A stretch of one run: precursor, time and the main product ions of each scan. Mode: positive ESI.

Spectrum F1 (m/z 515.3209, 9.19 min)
{103.0404: 6; 127.0752: 6; 137.0447: 100; 138.0461: 17; 191.1063: 6; 259.2380: 6; 262.7673: 6; 285.1513: 6; 346.2096: 6; 423.1042: 7; 429.1729: 6; 467.1991: 6; 476.3458: 6; 515.3229: 15}

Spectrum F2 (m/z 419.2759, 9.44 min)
{120.0822: 11; 135.1173: 12; 145.1059: 11; 146.0581: 10; 163.1624: 10; 175.0036: 10; 217.1143: 10; 240.1076: 10; 240.1631: 10; 315.0200: 10; 357.1949: 10; 380.2924: 10; 417.2607: 12; 419.2766: 100}

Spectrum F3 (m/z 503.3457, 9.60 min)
{102.0662: 9; 109.1016: 9; 133.1008: 11; 141.0637: 22; 147.1146: 15; 162.1383: 12; 198.0350: 9; 335.1666: 9; 337.2048: 15; 435.1551: 9; 440.1448: 9; 463.1204: 10; 501.3502: 18; 503.3467: 100}

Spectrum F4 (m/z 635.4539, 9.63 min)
{308.1360: 12; 319.1943: 12; 321.2386: 42; 335.1617: 12; 335.2537: 36; 336.2602: 13; 337.2049: 94; 339.1943: 23; 353.1780: 16; 355.2136: 100; 356.2185: 34; 371.0347: 11; 373.2309: 19; 635.4478: 14}

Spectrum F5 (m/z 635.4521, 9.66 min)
{318.1669: 14; 321.1562: 14; 321.2398: 21; 325.0868: 16; 335.1709: 20; 335.2561: 27; 337.2048: 54; 338.1617: 15; 339.1920: 16; 343.1797: 16; 353.1758: 25; 355.2149: 100; 356.2198: 20; 372.1681: 14}

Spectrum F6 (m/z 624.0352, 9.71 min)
{331.9511: 2; 351.9621: 2; 415.9741: 3; 455.9857: 2; 475.9888: 4; 477.9865: 7; 540.0049: 11; 558.0162: 4; 622.0286: 100; 624.0334: 2}

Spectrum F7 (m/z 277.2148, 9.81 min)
{95.0500: 12; 121.1038: 12; 147.0521: 12; 149.0229: 100; 152.9603: 13; 155.0842: 12; 159.1141: 12; 170.9527: 12; 178.1017: 12; 179.9314: 14; 186.1281: 18; 193.1037: 12; 206.9740: 12; 234.1281: 14}

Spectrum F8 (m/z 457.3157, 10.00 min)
{93.9873: 8; 110.0358: 11; 137.0448: 100; 138.0460: 9; 224.0461: 6; 267.1807: 6; 268.1335: 7; 271.0905: 8; 296.9279: 7; 309.1453: 6; 321.2100: 6; 323.2152: 10; 433.2583: 6; 457.3148: 34}

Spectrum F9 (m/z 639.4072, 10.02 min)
{149.0302: 12; 168.1253: 12; 247.1410: 12; 250.0934: 11; 277.2187: 11; 327.2322: 12; 335.2066: 11; 344.3260: 12; 350.2639: 12; 351.0717: 12; 371.1400: 12; 513.2773: 12; 609.0154: 12; 639.4055: 100}

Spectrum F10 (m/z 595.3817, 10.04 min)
{189.0510: 9; 231.1074: 10; 256.9039: 9; 266.1841: 9; 301.1399: 69; 319.2236: 95; 320.2276: 28; 334.1448: 10; 337.2027: 12; 351.1604: 16; 359.2114: 9; 536.5842: 9; 575.2479: 9; 595.3804: 100}

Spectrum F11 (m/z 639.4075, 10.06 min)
{147.0808: 14; 185.0953: 12; 301.1416: 43; 302.1550: 13; 319.2187: 18; 335.1775: 15; 353.1979: 17; 353.2725: 12; 361.2661: 20; 363.2916: 13; 460.2203: 16; 472.7518: 12; 570.2292: 12; 639.4073: 100}

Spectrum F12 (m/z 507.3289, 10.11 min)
{137.1298: 8; 155.0668: 7; 185.1266: 11; 231.1306: 17; 241.1931: 6; 251.0719: 7; 302.2779: 6; 335.1863: 8; 336.1826: 7; 353.1988: 9; 373.6698: 7; 386.1604: 7; 408.3257: 10; 507.3294: 100}

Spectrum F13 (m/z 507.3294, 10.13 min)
{121.1004: 8; 132.1026: 19; 135.1196: 9; 139.0714: 14; 140.0667: 24; 185.1245: 13; 231.1329: 8; 302.7896: 8; 307.2053: 8; 318.0295: 8; 346.9720: 9; 407.3209: 10; 479.1091: 9; 507.3288: 100}

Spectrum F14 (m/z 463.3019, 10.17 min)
{106.0627: 11; 123.0762: 13; 151.0756: 13; 195.1338: 12; 273.8928: 11; 282.1720: 11; 297.0377: 17; 313.2094: 12; 337.2260: 13; 358.2215: 13; 394.9322: 11; 419.1894: 16; 433.2100: 12; 463.3049: 100}

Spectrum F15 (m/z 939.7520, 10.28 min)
{339.2202: 19; 340.2231: 3; 357.2306: 35; 358.2345: 7; 375.2422: 16; 376.2433: 3; 639.4863: 100; 640.4894: 36; 641.4911: 11}

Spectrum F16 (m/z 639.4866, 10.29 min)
{321.2102: 26; 322.2162: 4; 323.2569: 18; 337.2714: 32; 338.2734: 6; 339.2200: 100; 340.2236: 17; 341.2147: 9; 357.2299: 80; 358.2333: 21; 359.2332: 5; 375.2411: 40; 376.2405: 24; 639.4852: 20}

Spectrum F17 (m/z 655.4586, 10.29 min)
{271.0829: 5; 299.1126: 5; 335.1730: 8; 337.1817: 71; 338.1849: 17; 339.1844: 8; 351.2512: 6; 352.2539: 9; 353.1943: 11; 354.1954: 6; 355.1924: 100; 356.1953: 23; 357.1969: 7; 655.4586: 6}

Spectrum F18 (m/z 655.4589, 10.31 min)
{299.1165: 3; 335.1719: 7; 337.1814: 74; 338.1838: 26; 339.1835: 8; 351.2492: 8; 352.2516: 9; 353.1927: 12; 354.1968: 5; 355.1925: 100; 356.1942: 23; 357.1973: 3; 373.2031: 6; 655.4545: 6}

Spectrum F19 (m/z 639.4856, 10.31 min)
{321.2093: 25; 322.2148: 7; 323.2569: 7; 337.2045: 6; 337.2686: 7; 339.2189: 96; 340.2246: 26; 341.2209: 5; 357.2300: 100; 357.2794: 5; 358.2334: 17; 375.2419: 28; 376.2451: 14; 639.4855: 19}

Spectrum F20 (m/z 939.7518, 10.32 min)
{321.2075: 2; 339.2198: 14; 340.2241: 3; 343.2194: 2; 357.2307: 33; 358.2329: 8; 375.2416: 16; 376.2448: 3; 638.4711: 2; 639.4866: 100; 640.4897: 34; 641.4916: 8}

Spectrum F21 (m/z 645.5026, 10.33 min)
{155.0091: 4; 181.1682: 5; 267.2683: 4; 321.2389: 8; 343.2198: 15; 344.2221: 6; 345.2357: 100; 346.2395: 26; 347.2105: 7; 347.2383: 8; 349.1620: 5; 358.2354: 5; 627.4515: 6; 643.4055: 5}

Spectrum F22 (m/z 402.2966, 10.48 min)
{93.0702: 10; 152.1525: 10; 170.9568: 10; 199.8377: 10; 213.9889: 10; 217.0910: 10; 237.0773: 12; 241.9253: 10; 245.1389: 10; 282.1919: 10; 295.1937: 13; 343.2214: 16; 357.2289: 15; 402.2972: 100}

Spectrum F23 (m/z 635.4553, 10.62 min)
{299.2563: 5; 321.2400: 42; 322.2417: 8; 335.1269: 10; 337.2061: 44; 338.2078: 8; 341.2056: 7; 353.1822: 6; 355.2135: 100; 356.2192: 38; 357.2196: 8; 373.2260: 37; 374.2292: 12; 635.4554: 26}

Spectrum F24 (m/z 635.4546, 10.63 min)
{321.2398: 27; 321.2923: 5; 322.2422: 8; 335.1253: 6; 337.1126: 5; 337.2042: 43; 337.2655: 5; 338.2074: 10; 355.2142: 100; 356.2178: 18; 357.2226: 8; 373.2243: 48; 374.2318: 7; 635.4550: 31}

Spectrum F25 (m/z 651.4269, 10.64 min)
{215.0644: 10; 321.2401: 35; 322.2453: 9; 350.2656: 21; 351.1856: 13; 351.2649: 8; 353.1767: 41; 355.1709: 9; 369.1929: 13; 371.1872: 100; 372.1924: 22; 373.1863: 12; 374.1944: 11; 375.1925: 8}

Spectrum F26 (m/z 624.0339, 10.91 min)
{331.9549: 3; 393.9718: 6; 411.9747: 2; 413.9772: 3; 415.9715: 2; 455.9896: 3; 475.9920: 6; 477.9938: 6; 540.0053: 17; 541.0050: 2; 558.0140: 4; 602.0193: 2; 622.0294: 100; 624.0333: 3}

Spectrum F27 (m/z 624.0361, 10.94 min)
{331.9542: 4; 393.9694: 4; 413.9751: 3; 455.9850: 3; 475.9909: 3; 477.9896: 5; 540.0063: 11; 541.0106: 2; 558.0156: 4; 559.0239: 2; 622.0291: 100; 624.0335: 3}

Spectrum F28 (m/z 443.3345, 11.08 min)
{140.0673: 20; 149.0908: 12; 165.0925: 12; 191.9314: 14; 195.0586: 12; 212.0710: 15; 237.1475: 11; 243.0611: 14; 325.2085: 13; 341.1743: 29; 352.1560: 12; 372.1802: 12; 389.2207: 13; 443.3336: 100}

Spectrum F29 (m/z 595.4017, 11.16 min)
{153.0632: 10; 283.1301: 15; 299.1307: 9; 301.1443: 15; 315.1949: 10; 317.1782: 100; 318.1819: 25; 319.1585: 11; 321.2380: 14; 325.2011: 14; 335.1888: 53; 336.1897: 11; 349.1965: 10; 470.2842: 9}

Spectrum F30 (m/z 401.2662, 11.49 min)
{95.0849: 10; 113.0609: 15; 115.9623: 15; 125.0199: 22; 177.0660: 10; 205.0243: 11; 235.0616: 11; 248.9599: 10; 323.2260: 23; 324.8791: 11; 327.2337: 10; 343.1835: 10; 399.3048: 13; 401.2662: 100}

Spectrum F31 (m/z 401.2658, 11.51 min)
{60.0839: 7; 95.0830: 7; 105.0701: 11; 107.0599: 7; 113.0583: 11; 120.0806: 13; 121.1082: 7; 121.1257: 8; 163.1472: 7; 188.8952: 8; 300.2562: 8; 321.2065: 8; 353.9565: 8; 401.2652: 100}

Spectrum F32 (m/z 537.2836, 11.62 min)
{174.1082: 15; 221.0836: 14; 231.1318: 15; 247.0818: 14; 305.8030: 16; 327.2323: 24; 339.2236: 16; 363.2162: 16; 509.2952: 40; 510.2066: 16; 510.2946: 20; 521.2751: 14; 535.3425: 19; 537.2848: 100}

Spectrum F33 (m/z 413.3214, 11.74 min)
{121.1017: 11; 132.9703: 12; 155.0175: 11; 158.9825: 11; 181.0077: 12; 184.8900: 10; 272.0833: 10; 287.1015: 11; 291.8024: 10; 306.2481: 12; 325.2168: 12; 327.2267: 15; 339.1538: 10; 413.3176: 100}

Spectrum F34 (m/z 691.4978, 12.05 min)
{166.9008: 10; 177.0555: 9; 179.0315: 10; 235.0252: 11; 277.0500: 9; 337.1056: 9; 343.2205: 11; 377.1401: 9; 377.2706: 9; 411.8950: 9; 443.0832: 9; 475.0802: 9; 495.8250: 9; 691.4976: 100}

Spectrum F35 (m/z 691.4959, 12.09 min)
{102.0682: 10; 135.0018: 11; 246.1109: 16; 265.1151: 9; 301.1474: 9; 316.0511: 8; 321.2814: 9; 337.1675: 10; 383.2949: 10; 385.1144: 12; 415.1609: 9; 485.9994: 9; 509.9908: 11; 691.4977: 100}

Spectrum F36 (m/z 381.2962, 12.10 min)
{93.0740: 60; 115.9626: 48; 142.9921: 43; 145.0148: 37; 145.9763: 59; 185.0059: 39; 189.0016: 50; 214.1631: 46; 214.2509: 100; 215.2583: 43; 217.0439: 39; 319.1965: 48; 325.2192: 39; 343.2180: 47}

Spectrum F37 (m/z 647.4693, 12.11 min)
{107.9604: 9; 131.0493: 7; 239.9781: 8; 334.1408: 7; 342.4103: 7; 353.1824: 7; 355.1426: 7; 359.1311: 7; 381.3057: 8; 389.0050: 8; 438.3213: 11; 496.1120: 7; 609.1967: 7; 647.4702: 100}

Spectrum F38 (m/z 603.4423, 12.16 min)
{140.0670: 19; 147.9958: 10; 154.0683: 12; 215.1738: 10; 302.1464: 11; 319.1930: 11; 319.2528: 11; 333.2078: 10; 346.1650: 11; 426.3401: 11; 452.1693: 12; 502.1650: 12; 563.0273: 10; 603.4418: 100}

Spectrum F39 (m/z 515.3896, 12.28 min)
{141.0664: 11; 141.1136: 10; 158.9674: 12; 160.0385: 18; 171.0634: 10; 279.0686: 10; 334.9339: 10; 343.8210: 12; 381.2841: 12; 434.2614: 11; 481.9196: 10; 513.3361: 10; 513.3721: 11; 515.3931: 100}

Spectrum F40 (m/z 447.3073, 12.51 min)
{119.0824: 10; 120.0801: 10; 121.1016: 13; 135.0988: 12; 140.0655: 16; 181.0290: 10; 183.0485: 11; 198.9536: 12; 227.1210: 10; 353.1904: 10; 387.2785: 9; 404.1898: 9; 405.2174: 11; 447.3054: 100}

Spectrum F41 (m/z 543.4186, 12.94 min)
{154.0512: 10; 223.9030: 10; 261.1361: 9; 264.2030: 11; 291.1505: 12; 297.9803: 10; 334.9155: 9; 391.3061: 9; 437.0865: 9; 438.2135: 9; 444.2175: 10; 500.6030: 12; 541.4296: 10; 543.4204: 100}

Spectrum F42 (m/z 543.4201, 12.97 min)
{138.9869: 12; 142.9422: 12; 150.0632: 14; 275.2431: 12; 289.0682: 10; 301.1521: 10; 307.9998: 13; 314.1525: 10; 390.1625: 12; 485.2761: 13; 499.3894: 10; 541.2721: 14; 541.4155: 11; 543.4201: 100}

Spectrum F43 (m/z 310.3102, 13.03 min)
{95.0848: 12; 105.0374: 14; 107.0865: 11; 109.1056: 12; 158.9095: 12; 166.8877: 11; 173.1624: 14; 204.0490: 11; 204.8904: 11; 219.8790: 14; 256.2600: 12; 274.0898: 11; 275.2626: 13; 310.3090: 100}

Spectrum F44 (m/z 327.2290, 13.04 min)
{107.0105: 10; 115.9636: 17; 118.9695: 12; 125.0655: 13; 150.9948: 12; 153.1298: 10; 198.1439: 10; 206.8641: 10; 228.8976: 9; 232.8560: 12; 263.8868: 16; 282.1922: 10; 283.1965: 13; 327.2292: 100}

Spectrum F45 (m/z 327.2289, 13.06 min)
{115.9621: 14; 128.8785: 11; 158.8670: 11; 162.9111: 10; 166.1004: 10; 185.8776: 11; 194.8755: 11; 230.8820: 19; 233.8981: 11; 243.8768: 14; 279.9091: 13; 282.2833: 12; 325.2112: 13; 327.2280: 100}

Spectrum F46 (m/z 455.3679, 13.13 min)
{71.8764: 18; 133.9344: 16; 175.0850: 18; 189.0180: 19; 199.0010: 19; 207.0241: 17; 219.0898: 17; 256.8909: 15; 260.1283: 16; 285.1866: 27; 389.8091: 16; 412.3867: 15; 452.3522: 16; 455.3677: 100}

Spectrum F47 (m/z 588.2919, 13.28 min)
{195.9648: 4; 242.1420: 4; 259.1472: 4; 273.1609: 5; 287.1991: 4; 288.1461: 27; 299.1405: 4; 301.0738: 4; 301.1548: 100; 302.1563: 12; 303.1564: 5; 310.1316: 4; 317.2086: 5; 329.2503: 6}

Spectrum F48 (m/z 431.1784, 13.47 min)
{151.0744: 5; 188.1310: 4; 191.1055: 11; 212.0248: 5; 245.0859: 5; 265.1084: 4; 284.8995: 5; 304.1191: 5; 315.1976: 4; 327.2227: 5; 369.9175: 5; 393.2902: 6; 416.1461: 5; 431.1763: 100}

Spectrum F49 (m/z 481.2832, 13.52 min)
{105.0721: 7; 130.1023: 6; 184.9736: 6; 187.0366: 6; 201.0195: 6; 201.0590: 6; 223.1155: 7; 229.1504: 6; 237.0864: 6; 322.0156: 6; 343.2144: 7; 379.3549: 7; 411.2374: 6; 481.2809: 100}

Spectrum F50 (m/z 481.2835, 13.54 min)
{164.1465: 9; 167.0831: 8; 221.1160: 9; 235.0677: 8; 252.2229: 9; 316.0793: 10; 338.1719: 10; 343.2289: 12; 373.1859: 9; 379.2195: 9; 410.8264: 9; 436.2434: 9; 439.3169: 11; 481.2828: 100}

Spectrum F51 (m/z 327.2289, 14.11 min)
{117.9603: 7; 165.1131: 6; 170.8606: 7; 192.8738: 7; 215.8881: 10; 220.8841: 7; 233.8992: 7; 238.8779: 11; 243.8929: 6; 261.8944: 7; 263.8898: 6; 267.2619: 6; 325.2138: 21; 327.2288: 100}

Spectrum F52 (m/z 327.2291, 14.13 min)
{115.9664: 6; 149.0205: 5; 192.8689: 5; 212.8775: 9; 215.1856: 5; 215.8911: 11; 217.8851: 5; 228.8917: 9; 233.8978: 7; 238.8777: 7; 243.8799: 8; 251.9102: 5; 325.2119: 13; 327.2304: 100}

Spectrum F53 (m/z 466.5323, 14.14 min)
{84.1187: 11; 155.0123: 14; 158.9607: 13; 181.0503: 13; 189.0172: 21; 199.0263: 12; 200.2340: 13; 221.0863: 13; 255.1386: 12; 338.8337: 13; 339.1547: 13; 341.2032: 14; 462.8507: 13; 466.5310: 100}

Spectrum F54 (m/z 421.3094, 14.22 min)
{153.0540: 9; 158.9984: 12; 167.0698: 10; 171.0087: 10; 188.0219: 11; 189.0044: 13; 195.0704: 9; 221.0536: 11; 309.1856: 9; 329.1780: 9; 365.2459: 22; 366.2479: 18; 419.2660: 13; 421.3085: 100}

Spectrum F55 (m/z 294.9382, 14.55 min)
{115.9639: 100; 117.9600: 50; 119.9576: 14; 130.9585: 12; 133.9745: 16; 135.9753: 16; 151.1097: 13; 158.9635: 30; 193.1203: 11; 211.9479: 18; 229.9556: 31; 249.9645: 14; 250.1845: 11; 282.7364: 14}

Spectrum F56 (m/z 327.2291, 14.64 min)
{117.9593: 12; 202.8707: 11; 210.8835: 18; 215.8911: 17; 220.8688: 14; 221.8743: 10; 228.8944: 11; 232.8564: 12; 233.8993: 30; 234.8988: 10; 261.8952: 20; 279.9009: 11; 325.2114: 23; 327.2277: 100}

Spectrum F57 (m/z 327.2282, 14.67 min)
{98.9638: 10; 115.9633: 9; 192.8714: 23; 202.8625: 9; 215.8891: 17; 216.8907: 9; 229.8921: 10; 233.8987: 13; 235.8925: 11; 238.8811: 9; 261.8911: 18; 325.2118: 9; 325.2540: 9; 327.2284: 100}

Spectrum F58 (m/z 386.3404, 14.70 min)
{135.1150: 13; 142.9994: 8; 190.8976: 8; 190.9992: 8; 191.1118: 8; 243.9391: 8; 311.2213: 8; 314.9706: 8; 315.0518: 9; 341.2181: 9; 343.2755: 11; 351.1573: 8; 371.2982: 8; 386.3411: 100}

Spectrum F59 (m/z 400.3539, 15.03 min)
{146.9145: 10; 158.9622: 13; 162.9999: 10; 172.1317: 11; 188.0383: 10; 193.1257: 12; 211.0361: 11; 233.0764: 28; 237.9349: 10; 284.2556: 22; 345.2338: 11; 363.2233: 12; 398.2330: 11; 400.3561: 100}

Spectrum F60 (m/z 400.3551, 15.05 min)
{56.9338: 8; 123.1180: 7; 155.0124: 13; 155.0470: 7; 172.1372: 17; 174.0058: 7; 176.0887: 8; 177.9876: 8; 219.0370: 7; 284.2635: 8; 307.1390: 7; 341.1318: 7; 398.2276: 10; 400.3591: 100}

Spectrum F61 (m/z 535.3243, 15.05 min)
{79.9867: 13; 111.0368: 14; 143.0897: 13; 155.0668: 13; 157.0210: 12; 280.8706: 16; 311.8142: 12; 363.7864: 23; 402.2298: 14; 471.7928: 22; 518.7634: 13; 519.9095: 16; 533.3174: 19; 535.3256: 100}

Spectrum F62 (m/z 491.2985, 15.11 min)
{156.9961: 16; 170.0562: 16; 223.2047: 13; 280.1687: 13; 291.1167: 14; 301.1766: 15; 318.8038: 15; 354.9820: 13; 378.1521: 14; 404.9734: 17; 406.4147: 13; 426.8045: 13; 431.1478: 14; 491.2994: 100}

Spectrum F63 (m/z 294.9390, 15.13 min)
{100.9527: 10; 107.0905: 10; 115.9636: 100; 116.9690: 14; 117.9599: 89; 118.9635: 14; 122.0967: 10; 133.9691: 17; 135.9691: 11; 185.9721: 14; 211.9447: 12; 229.9537: 15; 231.9526: 10; 247.9703: 29}

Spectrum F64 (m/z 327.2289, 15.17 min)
{116.9715: 13; 158.9649: 14; 192.8700: 17; 215.8911: 22; 217.8870: 14; 220.8700: 17; 228.8972: 18; 233.8999: 32; 238.8763: 12; 243.8892: 16; 261.8954: 13; 263.8889: 11; 325.2119: 18; 327.2307: 100}

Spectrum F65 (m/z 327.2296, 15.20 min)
{118.9632: 10; 158.9636: 8; 210.8871: 8; 215.8911: 22; 217.8808: 8; 220.8659: 16; 222.8622: 8; 228.8950: 8; 233.9019: 16; 243.8871: 9; 251.9054: 12; 281.9050: 10; 325.2122: 20; 327.2292: 100}

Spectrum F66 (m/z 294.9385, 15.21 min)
{98.9607: 17; 115.9642: 100; 116.9711: 22; 117.9595: 79; 119.9552: 22; 126.9706: 11; 134.9820: 12; 211.9457: 19; 213.9352: 10; 229.9554: 25; 231.9499: 15; 242.0677: 11; 247.9675: 16; 255.0849: 10}

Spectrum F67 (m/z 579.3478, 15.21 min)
{247.0506: 10; 269.0361: 10; 312.8333: 10; 319.2149: 10; 328.2271: 10; 329.1821: 12; 373.2304: 14; 375.0317: 11; 384.9548: 10; 399.1744: 10; 493.3762: 13; 505.2440: 10; 577.5057: 12; 579.3474: 100}

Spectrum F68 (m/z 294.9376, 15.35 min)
{95.0848: 12; 115.9632: 96; 117.9593: 100; 119.9540: 13; 133.9722: 20; 158.9610: 11; 165.0925: 12; 168.1071: 11; 184.0905: 11; 185.9615: 11; 211.9452: 20; 229.9535: 25; 231.9539: 20; 247.9696: 20}

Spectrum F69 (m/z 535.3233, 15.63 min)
{158.9621: 12; 220.1445: 12; 300.9626: 11; 301.2123: 14; 308.8064: 11; 313.0017: 12; 314.1527: 11; 319.7951: 11; 328.2268: 11; 330.9802: 12; 335.7855: 14; 426.7927: 15; 529.1234: 13; 535.3257: 100}

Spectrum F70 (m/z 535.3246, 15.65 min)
{92.8787: 9; 158.9648: 11; 183.0672: 7; 258.1000: 9; 262.8543: 8; 280.8678: 8; 285.9171: 7; 318.7907: 17; 336.8091: 13; 399.2932: 8; 426.8044: 10; 428.7983: 8; 533.4052: 9; 535.3229: 100}

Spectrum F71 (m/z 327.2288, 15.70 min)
{192.8820: 11; 210.8815: 11; 212.8789: 11; 215.8886: 13; 217.8826: 14; 220.8689: 13; 228.9017: 15; 233.8995: 41; 235.8944: 22; 243.8829: 28; 256.8925: 10; 261.8927: 10; 325.2114: 18; 327.2282: 100}

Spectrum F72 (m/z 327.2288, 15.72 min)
{115.9631: 18; 192.8706: 16; 204.8761: 12; 210.8806: 10; 215.8874: 21; 228.8934: 17; 233.9005: 16; 235.8952: 13; 238.8839: 13; 243.8823: 17; 251.9098: 12; 261.8981: 15; 325.2119: 24; 327.2291: 100}

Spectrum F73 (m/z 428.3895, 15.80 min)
{104.9988: 10; 122.0967: 11; 143.0160: 10; 145.0293: 10; 158.9662: 12; 191.1091: 11; 195.0282: 11; 217.1261: 10; 249.0257: 11; 271.0905: 10; 288.2680: 12; 338.8997: 11; 385.1611: 11; 428.3902: 100}

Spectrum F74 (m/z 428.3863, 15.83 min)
{102.9254: 10; 132.9906: 10; 174.9850: 10; 179.1216: 8; 196.0317: 8; 260.1732: 8; 293.2092: 8; 371.1684: 8; 379.6683: 8; 381.9568: 8; 385.2700: 9; 398.2369: 9; 426.2810: 8; 428.3876: 100}

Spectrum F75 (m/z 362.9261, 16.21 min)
{121.0973: 15; 121.8421: 13; 124.0860: 11; 158.9625: 100; 170.9620: 11; 184.8932: 10; 193.0844: 13; 206.1644: 10; 226.9500: 34; 281.2111: 10; 306.2897: 10; 324.3635: 11; 327.2301: 12; 343.1652: 12}

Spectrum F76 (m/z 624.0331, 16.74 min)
{331.9549: 3; 333.9459: 2; 393.9709: 4; 413.9756: 3; 415.9703: 3; 455.9879: 3; 475.9944: 4; 477.9889: 6; 540.0056: 13; 558.0168: 4; 622.0289: 100; 624.0331: 3}

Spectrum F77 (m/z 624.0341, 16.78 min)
{351.9593: 2; 393.9711: 4; 413.9748: 2; 415.9689: 2; 455.9884: 3; 475.9957: 4; 477.9889: 7; 540.0053: 14; 541.0085: 3; 558.0158: 6; 622.0296: 100; 624.0353: 3}

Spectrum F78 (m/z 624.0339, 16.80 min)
{393.9724: 5; 413.9775: 2; 415.9719: 3; 455.9882: 3; 475.9941: 4; 477.9876: 6; 540.0045: 14; 558.0156: 5; 622.0289: 100; 624.0297: 3}

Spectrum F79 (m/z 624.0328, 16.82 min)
{331.9546: 3; 393.9708: 3; 415.9714: 3; 455.9868: 3; 475.9948: 4; 477.9896: 5; 540.0051: 14; 541.0051: 3; 558.0132: 5; 622.0291: 100; 624.0292: 2}

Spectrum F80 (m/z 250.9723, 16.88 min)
{99.9908: 7; 115.9596: 100; 116.9585: 16; 117.9591: 12; 131.0653: 7; 133.9693: 19; 139.9635: 6; 150.9362: 6; 158.9270: 7; 158.9521: 7; 190.8672: 7; 207.8744: 8; 207.9403: 6; 223.9356: 7}

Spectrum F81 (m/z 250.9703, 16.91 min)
{91.9841: 8; 99.9877: 11; 115.9588: 100; 117.9586: 12; 126.9855: 7; 133.9698: 38; 137.9040: 7; 163.8689: 7; 186.8652: 8; 190.9371: 9; 192.9102: 7; 206.9955: 7; 229.9332: 7; 234.1723: 7}

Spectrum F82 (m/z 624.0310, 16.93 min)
{331.9519: 3; 351.9568: 2; 393.9699: 3; 455.9869: 2; 475.9893: 4; 477.9872: 5; 540.0063: 14; 541.0090: 2; 558.0144: 5; 622.0289: 100; 624.0319: 2}

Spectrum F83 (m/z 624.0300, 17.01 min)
{331.9504: 2; 351.9565: 3; 393.9688: 4; 415.9678: 4; 455.9856: 3; 475.9898: 3; 477.9875: 7; 540.0022: 14; 558.0135: 5; 622.0252: 100; 624.0305: 4}

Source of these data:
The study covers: Homo sapiens, Rattus norvegicus
MS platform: maXis
Preparation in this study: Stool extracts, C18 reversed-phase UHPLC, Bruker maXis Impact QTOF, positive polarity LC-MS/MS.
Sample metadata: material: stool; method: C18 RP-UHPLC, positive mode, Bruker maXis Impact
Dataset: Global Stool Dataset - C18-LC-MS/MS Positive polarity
